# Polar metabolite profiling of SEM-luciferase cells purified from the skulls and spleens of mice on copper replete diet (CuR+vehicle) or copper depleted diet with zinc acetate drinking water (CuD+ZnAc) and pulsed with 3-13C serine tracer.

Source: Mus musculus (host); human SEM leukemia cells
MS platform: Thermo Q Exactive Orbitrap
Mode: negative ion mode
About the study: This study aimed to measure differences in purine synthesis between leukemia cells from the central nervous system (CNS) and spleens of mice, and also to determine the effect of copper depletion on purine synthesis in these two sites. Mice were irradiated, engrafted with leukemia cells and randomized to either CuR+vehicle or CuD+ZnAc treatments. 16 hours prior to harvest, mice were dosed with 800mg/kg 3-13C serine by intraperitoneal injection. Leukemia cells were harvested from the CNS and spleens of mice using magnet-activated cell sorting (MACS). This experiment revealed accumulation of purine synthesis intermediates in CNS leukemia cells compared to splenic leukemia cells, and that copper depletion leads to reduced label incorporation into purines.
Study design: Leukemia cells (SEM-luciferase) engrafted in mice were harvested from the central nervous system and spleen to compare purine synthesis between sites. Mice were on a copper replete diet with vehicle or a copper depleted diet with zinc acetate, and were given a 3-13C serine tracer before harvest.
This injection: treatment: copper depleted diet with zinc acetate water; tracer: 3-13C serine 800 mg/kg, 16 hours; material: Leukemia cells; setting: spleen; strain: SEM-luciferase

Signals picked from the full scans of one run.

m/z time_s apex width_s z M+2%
279.036 606 1.7e5 8 - -
231.051 606 1.7e5 19 - -
216.052 606 1.5e5 8 - -
365.976 606 1.4e5 9 - -
317.033 607 8.7e5 13 - -
309.047 607 5.6e5 15 - -
96.960 607 5.6e5 50 - -
161.046 607 4.4e5 42 - -
85.004 607 4.2e5 52 - -
315.017 607 3.3e5 6 - -
135.971 607 3.2e5 92 - -
381.032 607 2.8e5 37 - -
265.149 607 2.8e5 50 - -
345.987 607 2.2e5 9 - -
345.059 607 2.0e5 10 - -
367.071 607 1.5e5 5 - -
417.069 607 1.4e5 9 - -
158.944 607 1.1e5 7 - -
198.005 608 4.3e5 14 - -
365.054 608 4.0e5 8 - -
302.053 608 3.7e5 10 - -
570.999 608 3.5e5 12 - -
275.980 608 3.5e5 20 - -
273.073 608 2.9e5 14 - -
235.046 608 2.8e5 55 - -
159.067 608 2.3e5 17 - -
346.057 608 2.0e5 12 - -
175.088 608 2.0e5 50 - -
190.012 608 2.0e5 20 - -
243.063 608 1.9e5 28 - -
210.041 608 1.5e5 14 - -
112.988 609 1.9e6 13 - -
175.033 609 7.3e5 17 - -
319.032 609 2.2e5 26 - -
367.043 609 2.0e5 15 - -
395.084 609 2.0e5 12 - -
219.015 609 1.9e5 22 - -
405.069 609 1.8e5 14 - -
292.969 609 1.6e5 9 - -
108.022 609 1.3e5 13 - -
445.055 610 2.5e6 13 1 -
153.991 610 5.2e5 39 - -
307.032 610 4.2e5 15 - -
213.041 610 3.7e5 14 - -
260.993 610 3.5e5 43 - -
433.064 610 2.4e5 14 - -
692.985 610 2.2e5 29 - -
461.058 611 5.6e5 16 - -
263.041 611 4.3e5 14 - -
301.021 611 4.2e5 17 - -
195.030 611 3.8e5 31 - -
172.002 611 2.4e5 22 - -
351.058 611 2.3e5 20 - -
151.040 611 2.2e5 8 - -
278.999 611 2.0e5 39 - -
142.015 611 1.9e5 14 - -
87.009 613 3.0e6 47 - -
165.020 613 1.3e6 107 - -
174.013 613 1.2e6 24 - -
140.036 613 7.3e5 129 - -
568.984 613 7.0e5 19 1 -
332.063 613 4.0e5 13 - -
391.090 613 3.2e5 16 - -
451.074 613 3.0e5 12 - -
265.021 613 2.7e5 22 - -
226.997 613 2.4e5 13 - -
100.004 613 2.3e5 43 - -
281.052 613 2.2e5 24 - -
331.032 613 2.1e5 12 - -
278.061 613 2.0e5 9 - -
171.067 613 1.9e5 16 - -
167.005 613 1.7e5 14 - -
137.036 613 1.5e5 5 - -
380.065 614 8.5e5 9 - -
257.031 614 6.1e5 15 - -
347.027 614 3.0e5 15 - -
263.005 614 2.9e5 17 - -
254.972 614 2.3e5 31 - -
273.026 614 2.1e5 21 - -
388.022 614 2.0e5 13 - -
171.139 614 1.9e5 14 - -
365.054 614 1.4e5 5 - -
102.028 614 1.4e5 12 - -
198.005 615 3.7e5 13 - -
291.036 615 2.5e5 98 - -
277.145 615 1.8e5 21 - -
111.995 615 1.7e5 12 - -
467.086 616 2.8e5 10 - -
377.074 616 2.7e5 50 - -
113.036 616 2.2e5 29 - -
124.023 616 2.2e5 44 - -
410.103 616 1.4e5 6 - -
341.197 616 1.4e5 9 - -
112.988 617 1.5e6 6 - -
389.018 617 7.8e5 12 - -
365.085 617 6.0e5 26 - -
249.062 617 5.2e5 16 - -
392.017 617 4.6e5 13 - -
181.026 617 1.8e5 16 - -
335.044 617 1.6e5 16 - -
